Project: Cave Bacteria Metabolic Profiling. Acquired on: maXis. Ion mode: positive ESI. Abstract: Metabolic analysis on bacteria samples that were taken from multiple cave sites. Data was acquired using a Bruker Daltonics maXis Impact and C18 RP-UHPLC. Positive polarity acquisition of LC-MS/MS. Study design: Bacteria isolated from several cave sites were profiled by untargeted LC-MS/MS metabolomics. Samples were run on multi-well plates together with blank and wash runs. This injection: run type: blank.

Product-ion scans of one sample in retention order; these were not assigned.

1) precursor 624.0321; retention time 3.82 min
{248.979, 2%}
{287.949, 3%}
{289.942, 2%}
{331.952, 3%}
{393.969, 6%}
{413.976, 3%}
{415.974, 3%}
{455.988, 4%}
{475.993, 7%}
{477.989, 9%}
{540.004, 17%}
{558.015, 6%}
{622.029, 100%}
{624.034, 3%}

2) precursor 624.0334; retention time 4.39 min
{331.951, 2%}
{393.972, 4%}
{413.975, 2%}
{415.972, 2%}
{455.985, 3%}
{475.992, 4%}
{477.990, 5%}
{540.005, 13%}
{541.007, 3%}
{558.015, 5%}
{622.029, 100%}
{624.034, 4%}

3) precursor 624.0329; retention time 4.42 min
{393.970, 4%}
{413.976, 3%}
{415.970, 2%}
{455.987, 3%}
{475.993, 4%}
{477.989, 5%}
{540.006, 13%}
{558.017, 4%}
{622.029, 100%}
{624.032, 3%}

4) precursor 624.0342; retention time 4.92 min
{351.961, 3%}
{393.971, 5%}
{455.987, 3%}
{475.994, 4%}
{477.987, 4%}
{540.006, 13%}
{558.015, 4%}
{622.028, 100%}
{624.033, 3%}

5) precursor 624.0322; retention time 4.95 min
{331.955, 2%}
{393.971, 3%}
{413.976, 2%}
{455.986, 4%}
{475.993, 4%}
{477.988, 6%}
{540.006, 14%}
{541.008, 2%}
{558.016, 4%}
{622.029, 100%}

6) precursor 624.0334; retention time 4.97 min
{331.952, 3%}
{351.958, 3%}
{393.970, 4%}
{413.976, 3%}
{455.987, 4%}
{475.993, 4%}
{477.990, 7%}
{540.006, 16%}
{541.008, 2%}
{558.018, 5%}
{622.029, 100%}
{624.034, 3%}

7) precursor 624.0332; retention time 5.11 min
{331.954, 3%}
{393.970, 4%}
{413.974, 3%}
{415.970, 2%}
{455.987, 3%}
{475.996, 4%}
{477.988, 9%}
{540.006, 17%}
{541.013, 2%}
{558.015, 5%}
{622.029, 100%}

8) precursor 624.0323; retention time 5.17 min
{393.970, 2%}
{413.975, 2%}
{475.994, 2%}
{477.989, 4%}
{540.005, 14%}
{558.014, 4%}
{622.029, 100%}
{624.034, 3%}

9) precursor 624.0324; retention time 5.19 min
{393.970, 5%}
{413.975, 2%}
{415.973, 2%}
{455.986, 3%}
{475.994, 3%}
{477.989, 8%}
{540.005, 15%}
{541.007, 2%}
{558.016, 5%}
{622.030, 100%}
{624.034, 4%}

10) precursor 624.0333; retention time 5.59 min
{289.942, 2%}
{331.954, 2%}
{393.968, 5%}
{413.976, 4%}
{455.986, 3%}
{475.992, 3%}
{477.988, 6%}
{540.006, 17%}
{541.011, 3%}
{558.015, 5%}
{622.028, 100%}
{624.034, 3%}

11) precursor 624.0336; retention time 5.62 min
{331.952, 2%}
{393.972, 4%}
{413.976, 3%}
{455.985, 3%}
{475.991, 3%}
{477.988, 5%}
{540.005, 16%}
{541.008, 2%}
{558.014, 3%}
{622.029, 100%}
{624.035, 3%}

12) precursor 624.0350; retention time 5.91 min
{331.954, 3%}
{393.971, 3%}
{413.977, 4%}
{415.972, 3%}
{455.987, 4%}
{475.993, 3%}
{477.990, 9%}
{540.006, 15%}
{541.007, 2%}
{558.015, 5%}
{622.029, 100%}
{624.032, 3%}

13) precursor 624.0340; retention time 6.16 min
{393.970, 3%}
{413.975, 3%}
{455.988, 3%}
{475.993, 3%}
{477.987, 6%}
{540.006, 16%}
{541.016, 2%}
{558.015, 5%}
{622.029, 100%}
{624.035, 2%}

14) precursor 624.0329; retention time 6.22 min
{331.954, 2%}
{393.969, 2%}
{413.975, 3%}
{455.988, 3%}
{475.993, 3%}
{477.989, 5%}
{540.005, 14%}
{541.007, 3%}
{558.017, 5%}
{622.029, 100%}
{624.036, 3%}

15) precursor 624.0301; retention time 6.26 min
{331.953, 2%}
{393.973, 3%}
{413.975, 4%}
{455.989, 3%}
{475.994, 5%}
{477.989, 6%}
{540.006, 16%}
{541.009, 3%}
{558.017, 4%}
{622.029, 100%}
{624.035, 3%}

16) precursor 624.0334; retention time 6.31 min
{331.951, 2%}
{393.968, 3%}
{413.976, 3%}
{415.973, 3%}
{455.986, 4%}
{475.991, 3%}
{477.988, 5%}
{540.006, 17%}
{541.009, 3%}
{558.016, 5%}
{622.029, 100%}
{624.031, 3%}

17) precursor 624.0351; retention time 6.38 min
{331.956, 3%}
{393.971, 3%}
{413.977, 2%}
{455.987, 4%}
{475.994, 3%}
{477.990, 5%}
{540.006, 14%}
{558.013, 4%}
{622.029, 100%}
{622.114, 2%}
{624.031, 4%}

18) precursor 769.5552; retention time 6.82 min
{305.246, 5%}
{306.246, 2%}
{315.158, 5%}
{316.155, 2%}
{349.272, 3%}
{351.249, 45%}
{352.252, 7%}
{353.260, 2%}
{437.187, 3%}
{438.198, 3%}
{441.297, 100%}
{442.299, 31%}
{443.304, 7%}

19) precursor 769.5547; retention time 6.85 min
{305.242, 4%}
{315.155, 4%}
{316.164, 2%}
{349.231, 2%}
{351.250, 29%}
{352.255, 8%}
{353.257, 4%}
{355.277, 2%}
{441.296, 100%}
{442.299, 29%}
{443.304, 5%}

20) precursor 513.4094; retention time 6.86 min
{102.092, 3%}
{105.066, 3%}
{200.171, 2%}
{203.974, 3%}
{212.235, 3%}
{227.113, 3%}
{245.153, 2%}
{256.262, 20%}
{257.266, 3%}
{258.271, 3%}
{269.159, 4%}
{271.204, 3%}
{279.273, 3%}
{283.265, 11%}
{287.244, 3%}
{327.223, 4%}
{328.225, 3%}
{339.201, 3%}
{353.291, 3%}
{354.270, 3%}
{361.237, 2%}
{396.331, 3%}
{413.203, 3%}
{447.399, 3%}
{497.292, 3%}
{511.395, 4%}
{511.537, 3%}
{513.411, 100%}

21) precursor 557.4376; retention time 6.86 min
{103.057, 6%}
{121.062, 5%}
{124.038, 6%}
{163.113, 6%}
{168.059, 5%}
{177.126, 24%}
{183.138, 7%}
{184.070, 8%}
{219.172, 34%}
{232.068, 5%}
{232.965, 7%}
{255.058, 5%}
{275.117, 6%}
{279.210, 6%}
{281.150, 5%}
{291.228, 8%}
{301.146, 6%}
{351.257, 6%}
{363.284, 7%}
{372.306, 7%}
{377.187, 6%}
{379.196, 6%}
{386.258, 5%}
{404.257, 5%}
{441.309, 9%}
{455.165, 6%}
{480.446, 5%}
{557.435, 100%}

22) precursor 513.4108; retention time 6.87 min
{109.023, 2%}
{119.083, 2%}
{135.090, 2%}
{139.128, 2%}
{149.019, 2%}
{162.907, 2%}
{169.122, 2%}
{187.084, 2%}
{207.106, 2%}
{207.214, 2%}
{219.203, 2%}
{247.208, 2%}
{256.265, 12%}
{257.266, 3%}
{274.275, 2%}
{283.261, 9%}
{284.264, 4%}
{327.222, 2%}
{328.237, 2%}
{329.325, 2%}
{331.309, 2%}
{333.157, 2%}
{352.171, 2%}
{374.242, 2%}
{464.525, 2%}
{467.378, 2%}
{479.375, 2%}
{513.411, 100%}

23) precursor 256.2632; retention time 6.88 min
{102.093, 10%}
{102.952, 5%}
{111.081, 6%}
{113.095, 5%}
{116.105, 7%}
{129.071, 9%}
{131.084, 5%}
{143.084, 10%}
{144.146, 5%}
{153.148, 6%}
{158.149, 5%}
{160.075, 5%}
{169.103, 5%}
{172.172, 6%}
{173.106, 6%}
{174.104, 6%}
{189.008, 6%}
{189.115, 5%}
{192.098, 7%}
{199.106, 5%}
{213.122, 6%}
{214.144, 5%}
{240.063, 5%}
{241.167, 5%}
{244.077, 7%}
{250.973, 5%}
{254.221, 6%}
{256.263, 100%}

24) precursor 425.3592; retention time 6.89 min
{98.920, 10%}
{111.081, 9%}
{119.091, 10%}
{132.092, 10%}
{139.992, 11%}
{149.045, 26%}
{151.040, 11%}
{158.995, 18%}
{169.029, 10%}
{175.144, 9%}
{183.049, 11%}
{184.982, 10%}
{186.986, 11%}
{207.020, 11%}
{209.030, 10%}
{214.046, 9%}
{227.176, 9%}
{251.131, 10%}
{271.145, 10%}
{298.251, 10%}
{299.206, 11%}
{337.189, 10%}
{339.126, 11%}
{359.203, 13%}
{377.275, 10%}
{407.084, 11%}
{423.198, 10%}
{425.359, 100%}

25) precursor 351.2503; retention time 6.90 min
{94.066, 14%}
{95.097, 14%}
{98.060, 12%}
{101.039, 14%}
{105.072, 16%}
{109.100, 20%}
{121.105, 14%}
{153.127, 13%}
{174.075, 12%}
{191.140, 13%}
{196.055, 14%}
{201.162, 15%}
{205.202, 15%}
{207.177, 17%}
{216.177, 16%}
{230.065, 14%}
{243.181, 13%}
{249.181, 13%}
{251.241, 14%}
{267.209, 14%}
{284.131, 13%}
{284.191, 12%}
{284.295, 100%}
{329.271, 13%}
{335.290, 14%}
{348.091, 14%}
{349.262, 20%}
{351.250, 20%}

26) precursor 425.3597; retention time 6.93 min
{98.962, 3%}
{100.963, 3%}
{124.084, 3%}
{141.103, 2%}
{149.042, 4%}
{150.046, 3%}
{152.116, 3%}
{155.102, 2%}
{169.159, 3%}
{173.009, 2%}
{174.051, 2%}
{176.988, 3%}
{196.866, 3%}
{203.103, 3%}
{241.139, 3%}
{245.144, 2%}
{261.097, 3%}
{261.241, 3%}
{289.176, 2%}
{332.301, 2%}
{339.093, 3%}
{349.338, 3%}
{357.078, 3%}
{361.301, 4%}
{365.279, 3%}
{381.157, 3%}
{383.096, 2%}
{425.360, 100%}

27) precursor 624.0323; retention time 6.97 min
{331.953, 3%}
{351.961, 2%}
{393.970, 4%}
{415.974, 2%}
{455.989, 4%}
{475.993, 3%}
{477.989, 6%}
{540.006, 13%}
{558.016, 4%}
{622.029, 100%}
{624.032, 2%}

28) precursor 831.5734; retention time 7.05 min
{80.957, 2%}
{135.111, 2%}
{162.053, 2%}
{196.863, 2%}
{224.953, 3%}
{236.147, 2%}
{242.846, 2%}
{301.140, 16%}
{301.205, 2%}
{315.154, 4%}
{322.308, 2%}
{354.813, 2%}
{370.300, 2%}
{386.794, 2%}
{412.202, 2%}
{413.265, 100%}
{414.270, 17%}
{414.350, 2%}
{415.266, 7%}
{438.148, 2%}
{439.297, 2%}
{441.298, 82%}
{442.243, 2%}
{442.300, 22%}
{442.381, 3%}
{443.303, 10%}
{473.324, 2%}
{475.383, 2%}

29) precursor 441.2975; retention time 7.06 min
{101.059, 4%}
{140.068, 4%}
{142.941, 5%}
{171.007, 4%}
{189.020, 4%}
{191.003, 4%}
{203.024, 3%}
{204.133, 4%}
{215.184, 3%}
{219.204, 4%}
{255.103, 3%}
{281.114, 5%}
{301.024, 4%}
{303.162, 4%}
{305.097, 4%}
{315.050, 4%}
{315.153, 16%}
{333.160, 4%}
{333.237, 4%}
{341.235, 3%}
{373.313, 4%}
{394.399, 10%}
{400.355, 4%}
{407.362, 5%}
{438.414, 4%}
{438.497, 4%}
{439.375, 7%}
{441.297, 100%}

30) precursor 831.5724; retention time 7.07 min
{133.085, 5%}
{157.189, 5%}
{200.081, 5%}
{301.141, 17%}
{315.152, 10%}
{381.332, 5%}
{383.284, 4%}
{400.438, 4%}
{403.351, 5%}
{409.281, 5%}
{413.159, 5%}
{413.265, 93%}
{413.332, 5%}
{414.012, 5%}
{414.269, 50%}
{414.310, 6%}
{415.101, 4%}
{415.270, 7%}
{416.278, 6%}
{417.373, 6%}
{431.272, 5%}
{437.190, 5%}
{441.296, 100%}
{442.302, 32%}
{443.299, 7%}
{455.343, 5%}
{476.391, 4%}
{767.493, 5%}

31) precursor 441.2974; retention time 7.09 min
{106.071, 2%}
{109.069, 3%}
{120.161, 2%}
{121.100, 3%}
{151.113, 3%}
{184.892, 3%}
{204.889, 3%}
{218.189, 2%}
{223.198, 3%}
{253.128, 3%}
{268.107, 3%}
{286.838, 2%}
{294.125, 2%}
{315.156, 22%}
{320.779, 3%}
{327.320, 3%}
{337.083, 3%}
{342.996, 2%}
{343.194, 2%}
{381.391, 2%}
{387.357, 2%}
{393.354, 3%}
{395.407, 3%}
{397.274, 2%}
{438.194, 3%}
{439.371, 12%}
{439.451, 3%}
{441.296, 100%}

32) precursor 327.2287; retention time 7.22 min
{100.971, 11%}
{101.059, 11%}
{102.090, 11%}
{115.958, 10%}
{125.100, 11%}
{131.082, 17%}
{137.138, 12%}
{157.099, 8%}
{159.137, 8%}
{161.927, 10%}
{194.092, 10%}
{195.177, 10%}
{206.203, 9%}
{208.180, 10%}
{216.086, 9%}
{223.884, 14%}
{228.894, 9%}
{230.222, 11%}
{240.871, 9%}
{256.263, 9%}
{261.058, 9%}
{261.241, 12%}
{268.120, 9%}
{269.893, 9%}
{270.275, 11%}
{296.150, 10%}
{325.209, 11%}
{327.227, 100%}

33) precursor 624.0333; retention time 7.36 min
{331.954, 3%}
{373.961, 2%}
{393.972, 3%}
{413.977, 3%}
{415.973, 3%}
{455.984, 4%}
{475.992, 5%}
{477.989, 7%}
{478.988, 2%}
{540.004, 16%}
{558.018, 5%}
{622.029, 100%}
{624.034, 2%}

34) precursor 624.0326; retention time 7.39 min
{289.944, 2%}
{351.958, 2%}
{393.970, 4%}
{415.971, 3%}
{455.986, 4%}
{475.993, 4%}
{477.990, 7%}
{540.005, 15%}
{558.013, 5%}
{622.029, 100%}
{624.034, 2%}

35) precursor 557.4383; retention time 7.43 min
{140.072, 11%}
{144.997, 8%}
{159.036, 9%}
{164.933, 8%}
{184.065, 8%}
{205.151, 8%}
{219.173, 9%}
{275.176, 8%}
{281.974, 7%}
{285.184, 9%}
{288.082, 10%}
{297.037, 8%}
{301.894, 8%}
{305.861, 9%}
{315.150, 8%}
{318.157, 7%}
{326.803, 9%}
{328.230, 9%}
{333.001, 7%}
{382.933, 9%}
{393.180, 9%}
{423.874, 10%}
{441.293, 20%}
{458.155, 8%}
{489.266, 10%}
{513.977, 8%}
{555.408, 8%}
{557.436, 100%}

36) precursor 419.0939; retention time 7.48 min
{119.083, 11%}
{141.937, 10%}
{145.864, 9%}
{149.023, 100%}
{150.030, 27%}
{158.968, 10%}
{163.156, 10%}
{174.007, 10%}
{177.022, 13%}
{182.085, 13%}
{195.088, 10%}
{200.996, 9%}
{229.953, 11%}
{253.863, 10%}
{256.012, 9%}
{257.116, 10%}
{280.900, 10%}
{284.295, 8%}
{315.171, 9%}
{327.054, 9%}
{329.961, 12%}
{338.161, 9%}
{342.834, 10%}
{355.210, 9%}
{357.206, 12%}
{377.990, 12%}
{378.779, 15%}
{388.022, 13%}

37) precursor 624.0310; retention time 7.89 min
{331.955, 2%}
{393.970, 4%}
{413.977, 3%}
{415.973, 2%}
{455.986, 5%}
{475.993, 3%}
{477.990, 8%}
{540.006, 14%}
{541.008, 2%}
{558.015, 6%}
{622.029, 100%}
{624.033, 3%}

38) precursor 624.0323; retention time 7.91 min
{125.991, 2%}
{331.952, 3%}
{393.968, 4%}
{413.978, 2%}
{415.971, 4%}
{455.986, 3%}
{475.991, 5%}
{477.989, 7%}
{540.006, 14%}
{558.016, 6%}
{622.029, 100%}
{624.032, 4%}

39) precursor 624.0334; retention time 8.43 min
{331.954, 3%}
{393.970, 4%}
{415.971, 3%}
{455.988, 3%}
{475.992, 3%}
{477.987, 5%}
{540.006, 14%}
{541.009, 2%}
{558.018, 5%}
{622.029, 100%}
{624.032, 2%}

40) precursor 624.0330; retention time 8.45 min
{331.953, 3%}
{393.969, 3%}
{415.974, 2%}
{455.986, 4%}
{475.994, 4%}
{477.989, 6%}
{540.005, 15%}
{558.014, 4%}
{622.029, 100%}
{624.034, 3%}

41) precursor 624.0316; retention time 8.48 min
{393.970, 3%}
{413.975, 4%}
{415.971, 2%}
{455.985, 3%}
{475.993, 4%}
{477.989, 6%}
{540.004, 16%}
{541.007, 2%}
{558.016, 5%}
{622.029, 100%}
{624.034, 2%}

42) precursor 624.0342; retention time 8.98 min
{331.956, 2%}
{393.969, 4%}
{413.976, 3%}
{455.987, 4%}
{475.993, 3%}
{477.989, 7%}
{540.006, 16%}
{541.008, 2%}
{558.015, 5%}
{622.029, 100%}
{624.031, 2%}

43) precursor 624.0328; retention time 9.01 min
{393.970, 4%}
{455.985, 3%}
{475.991, 4%}
{477.989, 6%}
{540.005, 13%}
{558.015, 5%}
{622.029, 100%}
{624.034, 3%}

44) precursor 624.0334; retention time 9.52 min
{331.956, 2%}
{351.960, 3%}
{393.970, 5%}
{415.973, 3%}
{455.986, 4%}
{475.991, 3%}
{477.988, 6%}
{540.006, 13%}
{558.015, 5%}
{622.029, 100%}
{624.034, 4%}

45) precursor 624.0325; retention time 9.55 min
{331.952, 2%}
{393.970, 4%}
{413.977, 2%}
{455.986, 3%}
{475.991, 3%}
{477.988, 6%}
{540.006, 12%}
{541.006, 2%}
{558.016, 4%}
{622.029, 100%}

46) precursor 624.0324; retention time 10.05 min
{331.954, 3%}
{393.970, 4%}
{415.973, 2%}
{455.990, 3%}
{475.993, 3%}
{477.990, 5%}
{540.006, 13%}
{541.007, 2%}
{558.017, 5%}
{622.029, 100%}

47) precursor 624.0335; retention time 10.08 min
{331.953, 3%}
{351.961, 3%}
{393.970, 3%}
{413.973, 4%}
{415.973, 3%}
{455.985, 3%}
{475.995, 3%}
{477.989, 6%}
{540.007, 12%}
{541.010, 2%}
{558.015, 6%}
{622.029, 100%}
{624.031, 3%}

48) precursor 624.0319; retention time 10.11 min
{331.957, 2%}
{393.968, 4%}
{413.976, 3%}
{415.971, 2%}
{455.987, 4%}
{475.990, 3%}
{477.990, 5%}
{540.007, 12%}
{541.007, 2%}
{558.019, 3%}
{622.029, 100%}
{624.031, 3%}

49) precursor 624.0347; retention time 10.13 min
{269.936, 2%}
{289.943, 2%}
{331.953, 3%}
{351.959, 3%}
{393.969, 6%}
{413.975, 2%}
{415.974, 2%}
{455.988, 5%}
{475.990, 4%}
{477.988, 6%}
{540.005, 16%}
{558.017, 7%}
{622.029, 100%}
{624.033, 3%}

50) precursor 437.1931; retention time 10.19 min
{113.074, 14%}
{125.096, 13%}
{141.961, 15%}
{144.069, 11%}
{149.019, 10%}
{157.992, 10%}
{164.926, 9%}
{172.954, 9%}
{180.023, 14%}
{198.028, 13%}
{199.075, 10%}
{201.083, 13%}
{201.170, 10%}
{224.887, 10%}
{245.147, 11%}
{253.091, 12%}
{309.064, 12%}
{318.870, 10%}
{323.225, 12%}
{326.069, 10%}
{331.211, 10%}
{341.234, 13%}
{365.827, 11%}
{367.951, 10%}
{390.854, 11%}
{395.339, 16%}
{435.323, 10%}
{437.192, 100%}

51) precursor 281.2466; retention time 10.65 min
{91.054, 8%}
{93.070, 8%}
{97.064, 10%}
{107.091, 11%}
{121.028, 22%}
{122.033, 8%}
{133.120, 10%}
{135.115, 9%}
{136.127, 9%}
{138.903, 9%}
{141.095, 10%}
{142.950, 8%}
{149.023, 100%}
{149.138, 8%}
{150.028, 21%}
{151.034, 10%}
{156.140, 8%}
{158.150, 10%}
{165.073, 9%}
{165.162, 9%}
{199.123, 10%}
{200.196, 8%}
{207.126, 9%}
{217.157, 9%}
{221.188, 8%}
{238.851, 10%}
{240.149, 14%}
{248.156, 9%}
